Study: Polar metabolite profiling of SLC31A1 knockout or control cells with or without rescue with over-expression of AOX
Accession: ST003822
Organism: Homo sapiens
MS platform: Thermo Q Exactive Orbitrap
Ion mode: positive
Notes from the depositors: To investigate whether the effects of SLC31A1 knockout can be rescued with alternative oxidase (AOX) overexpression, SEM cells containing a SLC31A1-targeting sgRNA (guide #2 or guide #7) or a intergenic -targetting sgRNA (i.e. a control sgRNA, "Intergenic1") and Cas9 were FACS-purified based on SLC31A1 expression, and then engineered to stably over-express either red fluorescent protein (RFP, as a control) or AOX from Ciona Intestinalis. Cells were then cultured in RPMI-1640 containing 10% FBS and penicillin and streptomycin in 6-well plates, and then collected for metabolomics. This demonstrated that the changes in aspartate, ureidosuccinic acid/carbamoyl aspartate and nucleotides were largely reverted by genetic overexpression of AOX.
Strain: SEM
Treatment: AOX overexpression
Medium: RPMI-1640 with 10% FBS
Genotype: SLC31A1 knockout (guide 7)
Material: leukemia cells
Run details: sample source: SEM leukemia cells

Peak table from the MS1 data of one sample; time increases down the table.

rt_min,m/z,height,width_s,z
9.94,287.159,6.8e4,7,-
9.94,279.090,5.9e4,67,-
9.94,350.107,5.6e4,76,-
9.94,375.149,5.2e4,35,-
9.94,75.055,4.4e4,7,-
9.97,359.108,1.1e5,33,-
9.97,361.115,1.0e5,23,-
9.97,322.113,7.7e4,27,-
9.97,255.065,7.0e4,9,-
9.97,260.053,7.0e4,9,-
9.97,143.154,6.9e4,342,-
9.97,166.084,6.5e4,21,-
9.97,431.092,6.2e4,77,-
9.97,217.082,5.6e4,42,-
9.97,84.064,5.4e4,54,-
9.97,203.066,4.7e4,21,-
9.97,189.087,4.6e4,13,-
9.99,233.065,3.1e5,13,-
9.99,215.055,2.5e5,13,-
9.99,414.076,1.0e5,17,-
9.99,365.118,8.2e4,27,-
9.99,197.045,8.0e4,22,-
9.99,429.123,5.6e4,48,-
9.99,272.088,5.6e4,30,-
9.99,412.107,4.9e4,23,-
10.02,325.075,2.6e5,26,-
10.02,757.081,1.5e5,14,-
10.02,322.123,1.4e5,30,-
10.02,615.150,1.3e5,9,-
10.02,658.025,1.0e5,14,-
10.02,490.140,7.7e4,12,-
10.02,487.140,6.1e4,13,-
10.02,388.144,5.7e4,27,-
10.02,433.108,5.7e4,86,-
10.02,398.128,5.6e4,74,-
10.02,393.289,5.5e4,30,-
10.02,481.099,4.6e4,21,-
10.02,290.269,4.0e4,23,-
10.04,338.118,3.1e5,66,-
10.04,324.092,2.9e5,38,-
10.04,139.050,9.3e4,71,-
10.04,351.042,9.0e4,18,-
10.04,234.108,8.6e4,26,-
10.04,396.112,8.5e4,77,-
10.04,366.071,7.7e4,9,-
10.04,233.077,7.7e4,36,-
10.04,244.045,6.9e4,14,-
10.04,177.066,6.8e4,38,-
10.04,377.118,6.4e4,41,-
10.04,461.015,5.8e4,12,-
10.04,323.079,5.4e4,14,-
10.04,290.087,5.2e4,18,-
10.04,143.082,5.1e4,88,-
10.04,170.045,3.8e4,12,-
10.07,386.118,1.0e5,18,-
10.07,381.041,7.0e4,29,-
10.07,371.059,6.7e4,70,-
10.07,595.112,6.6e4,20,-
10.07,318.081,6.2e4,87,-
10.07,362.082,5.8e4,14,-
10.07,344.058,5.4e4,20,-
10.07,284.098,4.8e4,61,-
10.09,129.018,2.2e5,32,-
10.09,439.019,1.1e5,11,-
10.09,226.056,9.3e4,15,-
10.09,241.031,7.2e4,11,-
10.09,169.061,5.5e4,18,-
10.09,143.045,3.3e4,12,-
10.12,248.076,3.5e5,17,-
10.12,277.066,2.0e5,14,-
10.12,444.134,1.9e5,65,-
10.12,314.134,1.1e5,78,-
10.12,301.066,9.7e4,15,-
10.12,379.133,7.6e4,44,-
10.12,425.092,7.1e4,64,-
10.12,251.041,6.9e4,17,-
10.12,232.101,6.3e4,18,-
10.12,375.042,6.0e4,11,-
10.12,402.112,5.8e4,44,-
10.12,248.042,5.5e4,11,-
10.12,235.092,5.3e4,27,-
10.12,216.050,5.2e4,20,-
10.14,204.050,1.0e5,17,-
10.14,206.066,7.2e4,69,-
10.14,137.035,6.6e4,62,-
10.14,310.124,5.9e4,17,-
10.14,183.076,5.1e4,12,-
10.14,337.108,5.0e4,8,-
10.14,163.075,4.3e4,26,-
10.14,152.071,3.7e4,11,-
10.17,363.053,2.0e5,24,-
10.17,358.097,1.9e5,24,-
10.17,137.046,1.5e5,12,-
10.17,171.040,6.2e4,45,-
10.17,187.071,5.3e4,12,-
10.17,146.165,5.1e4,15,-
10.17,270.059,4.6e4,6,-
10.17,290.050,4.4e4,6,-
10.17,403.097,4.1e4,36,-
10.17,384.113,3.5e4,12,-
10.19,349.053,2.1e5,14,-
10.19,154.098,1.5e5,30,-
10.19,246.061,1.3e5,21,-
10.19,209.003,9.5e4,27,-
10.19,188.055,5.7e4,53,-
10.19,335.058,5.5e4,20,-
10.19,297.060,4.3e4,17,-
10.19,158.165,4.0e4,27,-
10.19,211.024,3.9e4,17,-
10.19,229.199,3.5e4,17,-
10.22,353.107,9.5e4,42,-
10.22,529.082,8.2e4,24,-
10.22,250.056,5.8e4,26,-
10.22,416.139,4.7e4,18,-
10.24,221.077,1.3e5,12,-
10.24,335.097,9.2e4,35,-
10.24,262.103,7.6e4,27,-
10.24,421.095,4.6e4,33,-
10.24,201.051,4.4e4,9,-
10.24,170.118,4.4e4,23,-
10.27,401.070,1.4e5,18,-
10.27,332.060,9.4e4,53,-
10.27,390.063,6.0e4,35,-
10.27,140.034,5.0e4,50,-
10.27,315.070,4.6e4,27,-
10.27,252.993,4.3e4,17,-
10.30,314.108,2.1e5,39,-
10.30,433.094,2.1e5,36,-
10.30,207.061,7.7e4,27,-
10.30,328.087,5.5e4,12,-
10.30,303.070,4.8e4,62,-
10.30,165.051,4.6e4,17,-
10.30,128.071,3.1e4,12,-
10.32,391.086,3.5e5,30,1
10.32,482.113,9.1e4,15,-
10.32,236.077,8.7e4,70,-
10.32,377.070,5.6e4,125,-
10.32,150.998,4.7e4,11,-
10.32,355.065,4.3e4,118,-
10.32,300.038,3.6e4,11,-
10.35,324.058,2.3e5,14,-
10.35,172.024,2.0e5,26,-
10.35,368.081,9.6e4,45,-
10.35,868.131,4.4e4,8,-
10.35,182.078,4.4e4,38,-
10.35,208.045,4.0e4,8,-
10.37,263.124,3.8e5,14,1
10.37,243.026,8.9e4,15,-
10.37,314.074,8.2e4,15,-
10.37,112.050,4.5e4,6,-
10.40,335.073,2.9e5,14,-
10.40,405.113,9.9e4,81,-
10.40,248.087,5.7e4,17,-
10.40,357.055,5.5e4,9,-
10.40,485.053,3.9e4,12,-
10.40,409.111,3.6e4,15,-
10.40,420.124,3.6e4,9,-
10.42,463.071,1.6e5,15,-
10.42,294.129,3.7e4,26,-
10.45,319.076,1.9e5,47,-
10.45,348.074,1.5e5,30,-
10.45,431.078,1.5e5,38,-
10.45,442.118,1.4e5,82,-
10.45,489.085,1.2e5,15,-
10.45,440.102,7.9e4,30,-
10.45,474.098,7.9e4,20,-
10.45,361.075,6.4e4,92,-
10.45,190.082,6.2e4,30,-
10.45,283.019,5.8e4,9,-
10.45,385.026,5.6e4,11,-
10.45,146.093,5.2e4,12,-
10.45,183.040,5.0e4,11,-
10.45,618.147,4.7e4,12,-
10.45,467.099,3.5e4,8,-
10.47,223.075,2.4e5,14,-
10.47,345.042,2.0e5,14,-
10.47,273.072,1.1e5,48,-
10.47,317.047,1.1e5,24,-
10.47,484.129,9.6e4,24,-
10.47,447.074,9.2e4,99,-
10.47,209.077,7.6e4,55,-
10.47,387.102,7.0e4,32,-
10.47,385.086,3.7e4,12,-
10.47,330.064,3.6e4,12,-
10.50,408.112,1.8e5,46,-
10.50,285.071,1.3e5,32,-
10.50,430.107,1.1e5,36,-
10.50,354.102,6.5e4,41,-
10.50,386.093,5.5e4,15,-
10.50,357.139,3.7e4,11,-
10.52,289.054,1.7e5,73,-
10.52,370.133,1.4e5,12,-
10.52,184.048,1.1e5,15,-
10.52,363.032,6.9e4,14,-
10.52,447.135,5.4e4,61,-
10.52,336.103,4.9e4,44,-
10.52,375.149,3.9e4,8,-
10.55,227.055,2.2e5,15,-
10.55,360.054,9.0e4,32,-
10.55,449.103,8.3e4,75,-
